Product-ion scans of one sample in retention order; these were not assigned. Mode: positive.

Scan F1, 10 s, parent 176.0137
```
> peak 55.9353 381
> peak 72.9380 62
> peak 78.9980 105
> peak 88.9692 82
> peak 90.9484 67
> peak 97.0082 443
> peak 106.9925 427
> peak 125.0029 999
> peak 128.9511 240
> peak 135.9457 144
> peak 146.9617 162
> peak 153.9562 61
> peak 158.0031 280
> peak 176.0130 144
```

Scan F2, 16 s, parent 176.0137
```
> peak 55.9353 312
> peak 78.9978 60
> peak 88.9691 43
> peak 95.0861 39
> peak 97.0081 348
> peak 106.9925 406
> peak 125.0028 999
> peak 128.9511 211
> peak 135.9454 80
> peak 146.9615 133
> peak 148.0189 41
> peak 153.9567 54
> peak 158.0031 217
> peak 176.0137 144
```

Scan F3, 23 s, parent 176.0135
```
> peak 55.9352 299
> peak 72.9379 50
> peak 78.9978 75
> peak 88.9692 59
> peak 97.0081 391
> peak 106.9924 376
> peak 125.0027 999
> peak 128.9508 208
> peak 135.9454 97
> peak 146.9616 141
> peak 153.9560 79
> peak 158.0026 216
> peak 158.9614 50
> peak 176.0136 94
```

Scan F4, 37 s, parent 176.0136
```
> peak 55.9352 377
> peak 78.9977 109
> peak 88.9691 64
> peak 90.9482 68
> peak 97.0081 503
> peak 106.9924 466
> peak 125.0028 999
> peak 125.9610 70
> peak 128.9511 213
> peak 135.9453 144
> peak 146.9617 172
> peak 148.0186 58
> peak 158.0030 271
> peak 176.0139 145
```

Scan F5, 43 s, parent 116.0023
```
> peak 56.9657 379
> peak 70.0660 999
> peak 88.0764 128
> peak 93.0374 94
```

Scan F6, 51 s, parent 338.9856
```
> peak 60.9425 52
> peak 158.9221 999
> peak 180.9041 158
> peak 253.0377 758
> peak 271.0501 69
> peak 281.0323 834
> peak 311.0440 136
```

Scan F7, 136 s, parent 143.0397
```
> peak 55.0186 347
> peak 55.0550 999
> peak 56.9263 282
> peak 69.0344 349
> peak 69.0706 436
> peak 79.0549 329
> peak 97.0654 483
> peak 97.1016 418
> peak 120.0238 886
```

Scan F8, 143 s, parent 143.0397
```
> peak 55.0551 999
> peak 69.0342 355
> peak 69.0706 396
> peak 72.9375 306
> peak 97.0078 474
> peak 97.0652 558
> peak 97.1015 277
> peak 120.0239 786
```

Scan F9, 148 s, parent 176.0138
```
> peak 55.9353 185
> peak 72.9383 28
> peak 78.9978 84
> peak 88.9691 26
> peak 90.9483 26
> peak 97.0083 471
> peak 102.0555 40
> peak 106.9925 409
> peak 125.0029 999
> peak 128.9506 100
> peak 135.9458 57
> peak 146.9614 68
> peak 158.0031 283
> peak 176.0137 98
```

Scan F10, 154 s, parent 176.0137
```
> peak 55.9353 162
> peak 72.9378 26
> peak 78.9978 82
> peak 88.9688 38
> peak 97.0082 435
> peak 106.9924 440
> peak 125.0028 999
> peak 128.9508 112
> peak 135.9458 49
> peak 146.9613 107
> peak 148.0188 22
> peak 153.9558 39
> peak 158.0030 248
> peak 176.0135 101
```

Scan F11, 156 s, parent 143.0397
```
> peak 55.0551 733
> peak 69.0707 637
> peak 81.0707 298
> peak 83.0503 290
> peak 91.9757 279
> peak 97.0654 680
> peak 120.0238 999
> peak 125.0602 336
```

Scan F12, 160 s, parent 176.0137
```
> peak 55.9352 201
> peak 68.8977 33
> peak 78.9978 108
> peak 97.0082 548
> peak 102.0553 32
> peak 106.9924 528
> peak 125.0028 999
> peak 128.9514 99
> peak 135.9456 39
> peak 146.9616 82
> peak 153.9561 45
> peak 158.0031 296
> peak 160.0760 86
> peak 176.0139 144
```

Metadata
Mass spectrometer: Q Exactive
Study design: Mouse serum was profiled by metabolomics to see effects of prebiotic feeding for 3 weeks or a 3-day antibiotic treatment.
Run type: pooled QC
Dataset: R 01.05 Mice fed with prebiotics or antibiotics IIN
